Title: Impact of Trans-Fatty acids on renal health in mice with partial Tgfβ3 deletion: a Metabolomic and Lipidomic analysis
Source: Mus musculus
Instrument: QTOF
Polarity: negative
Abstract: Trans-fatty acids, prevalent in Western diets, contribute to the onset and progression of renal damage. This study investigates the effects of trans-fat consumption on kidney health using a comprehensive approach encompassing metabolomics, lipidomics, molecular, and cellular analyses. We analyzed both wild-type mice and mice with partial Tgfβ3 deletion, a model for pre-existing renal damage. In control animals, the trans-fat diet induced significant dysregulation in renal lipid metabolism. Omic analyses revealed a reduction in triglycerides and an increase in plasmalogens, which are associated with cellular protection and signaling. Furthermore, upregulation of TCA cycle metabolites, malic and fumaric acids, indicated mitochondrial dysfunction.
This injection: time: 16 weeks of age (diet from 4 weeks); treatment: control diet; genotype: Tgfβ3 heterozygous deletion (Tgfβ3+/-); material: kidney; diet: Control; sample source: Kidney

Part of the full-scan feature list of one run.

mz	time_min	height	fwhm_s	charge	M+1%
494.900	26.03	1.0e3	31	-	-
231.933	26.05	1.8e3	276	-	-
508.876	26.05	1.2e3	160	-	-
139.005	26.05	1.2e3	61	-	-
263.868	26.06	1.1e3	14	-	-
560.976	26.10	1.1e3	161	-	-
322.978	26.11	1.0e3	31	-	-
151.898	26.11	9.5e2	12	-	-
324.888	26.15	1.2e3	42	-	-
165.979	26.15	1.0e3	45	-	-
139.891	26.16	1.2e3	472	-	-
290.934	26.16	1.2e3	136	-	-
172.869	26.16	1.1e3	94	-	-
299.935	26.18	9.4e2	10	-	-
254.934	26.20	1.2e3	41	-	-
330.898	26.20	1.0e3	15	-	-
398.882	26.21	9.7e2	12	-	-
738.946	26.23	3.1e3	603	-	-
385.980	26.23	9.8e2	16	-	-
129.976	26.26	1.9e3	418	-	-
532.017	26.26	9.4e2	16	-	-
116.986	26.28	1.2e3	13	-	-
129.937	26.28	9.6e2	10	-	-
250.145	26.30	9.9e2	93	-	-
272.958	26.31	1.2e3	23	-	-
180.914	26.35	1.6e3	35	-	-
424.984	26.35	1.0e3	16	-	-
134.960	26.36	1.0e3	14	-	-
1004.958	26.36	9.8e2	271	-	-
746.963	26.36	9.7e2	37	-	-
392.882	26.38	9.9e2	68	-	-
233.946	26.40	1.2e3	5	-	-
274.993	26.40	1.1e3	13	-	-
574.967	26.40	1.0e3	286	-	-
792.954	26.40	9.7e2	167	-	-
160.989	26.41	3.2e3	48	-	-
93.910	26.41	2.9e3	349	-	-
388.874	26.41	1.3e3	346	-	-
742.956	26.41	1.1e3	172	-	-
442.881	26.41	1.1e3	55	-	-
